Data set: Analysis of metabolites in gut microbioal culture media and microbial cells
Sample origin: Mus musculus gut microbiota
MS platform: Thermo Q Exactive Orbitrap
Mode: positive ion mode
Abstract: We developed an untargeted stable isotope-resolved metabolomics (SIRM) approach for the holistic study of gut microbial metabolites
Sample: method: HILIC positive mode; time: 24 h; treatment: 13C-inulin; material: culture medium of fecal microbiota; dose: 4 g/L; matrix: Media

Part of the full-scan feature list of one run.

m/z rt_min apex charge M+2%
259.1105 16.62 9.5e5 - -
123.0554 16.67 4.9e6 1 13
146.1650 16.67 4.3e6 - -
264.1272 16.67 4.1e6 - -
255.0970 16.67 2.9e6 1 21
115.0868 16.67 2.6e6 1 8
263.1239 16.67 2.4e6 - -
127.0688 16.67 2.3e6 - -
129.0755 16.67 2.1e6 - -
260.1138 16.67 2.0e6 - -
126.0654 16.67 1.5e6 - -
262.1205 16.67 1.3e6 - -
136.1265 16.67 8.5e5 - -
261.1171 16.67 6.3e5 - -
100.0761 16.72 1.8e6 - -
148.1717 16.86 1.8e6 - -
139.1228 16.86 1.7e6 - -
122.0965 16.86 8.7e5 - -
178.1288 16.93 1.2e6 - -
180.1354 16.95 1.0e6 - -
181.1388 16.98 8.6e5 - -
130.0975 17.00 3.1e6 1 -
113.1075 17.00 2.1e6 - -
139.1228 17.00 1.9e6 - -
319.1493 17.00 1.6e6 - -
127.0978 17.00 1.5e6 - -
112.0871 17.00 1.2e6 1 -
70.0659 17.00 1.2e6 - -
88.0762 17.00 7.5e5 - -
73.0849 17.12 6.6e5 - -
70.0659 17.15 7.9e5 - -
118.0864 17.19 2.3e6 - -
139.1228 17.19 1.3e6 - -
114.0915 17.19 7.3e5 - -
73.0848 17.19 6.5e5 - -
122.0965 17.22 9.3e5 - -
86.0969 17.29 7.7e5 - -
146.1650 17.31 3.9e6 - -
135.1142 17.34 2.3e6 - -
139.1228 17.34 1.5e6 - -
130.0975 17.34 1.4e6 - -
143.1542 17.34 8.3e5 1 -
130.0975 17.46 1.2e6 - -
135.1015 17.46 8.6e5 - -
118.0864 17.48 2.4e6 - -
189.1344 17.48 1.9e6 1 -
76.0948 17.48 1.3e6 - -
122.0965 17.48 8.6e5 - -
200.1140 17.50 7.3e5 1 -
75.1005 17.60 1.8e6 - -
147.5872 17.65 1.8e6 - -
294.1666 17.65 1.0e6 - -
93.1212 17.65 7.9e5 - -
75.1004 17.79 1.8e6 - -
122.0965 17.79 9.2e5 - -
146.1650 17.82 4.3e6 - -
135.1142 17.91 9.3e5 - -
146.1650 17.96 4.4e6 - -
122.0965 18.08 8.9e5 - -
135.1142 18.08 7.3e5 - -
139.1228 18.13 1.5e6 - -
132.1019 18.22 2.1e6 - -
122.0965 18.25 8.1e5 - -
143.1051 18.29 6.9e5 - -
145.1082 18.44 7.0e5 - -
118.0864 18.46 2.3e6 - -
132.1019 18.46 2.2e6 - -
145.1083 18.53 1.1e6 - -
118.0864 18.63 2.0e6 - -
146.1650 18.65 4.1e6 - -
73.0848 18.65 6.3e5 - -
114.0915 18.68 6.4e5 - -
122.0965 18.70 8.0e5 - -
115.1231 18.75 8.7e5 - -
145.1082 18.77 2.6e6 - -
148.1717 18.77 1.5e6 - -
114.0915 18.80 7.0e5 - -
122.0965 18.87 8.5e5 - -
146.1650 18.89 4.2e6 - -
145.1083 18.89 3.1e6 - -
147.5871 18.89 2.8e6 - -
132.1019 18.89 2.4e6 - -
118.0864 18.89 2.4e6 - -
294.1666 18.89 1.9e6 1 -
148.1717 18.89 1.6e6 - -
76.0948 18.89 1.1e6 - -
76.0948 19.01 1.1e6 - -
122.0965 19.01 8.0e5 - -
145.1698 19.04 6.7e5 - -
114.0915 19.06 7.6e5 - -
89.1078 19.08 6.4e6 - -
113.1075 19.08 2.2e6 - -
139.1228 19.08 1.7e6 - -
115.1231 19.08 9.2e5 1 -
89.1078 19.20 6.5e6 - -
76.0948 19.20 1.1e6 - -
122.0965 19.51 8.2e5 - -
115.1231 19.55 6.7e5 - -
115.1232 19.74 1.0e6 - -
113.1075 19.76 2.3e6 - -
139.1228 19.76 1.8e6 - -
114.0915 19.76 7.0e5 - -
130.0499 19.92 6.4e5 - -
89.1078 19.95 5.9e6 - -
122.0965 19.95 7.5e5 - -
76.0948 19.97 9.8e5 - -
148.1717 20.02 1.4e6 - -
115.1232 20.09 8.3e5 - -
132.1019 20.16 2.1e6 - -
118.0864 20.18 2.1e6 - -
89.1078 20.22 5.7e6 - -
132.1019 20.24 2.1e6 - -
122.0965 20.24 7.3e5 - -
114.0915 20.32 6.3e5 - -
89.1078 20.35 5.2e6 - -
122.0965 20.35 7.3e5 - -
118.0864 20.38 2.3e6 - -
89.1078 20.44 5.7e6 - -
115.1231 20.44 9.9e5 - -
143.1542 20.44 9.4e5 - -
118.1228 20.44 6.4e5 - -
122.0965 20.47 7.7e5 - -
114.0915 20.58 6.4e5 - -
143.1542 20.63 8.5e5 - -
89.1078 20.67 5.3e6 - -
145.1698 20.74 6.9e5 - -
122.0965 20.80 7.2e5 - -
118.0864 20.83 2.2e6 - -
143.1542 20.92 1.0e6 - -
88.0762 20.92 7.0e5 - -
132.1019 20.96 2.2e6 - -
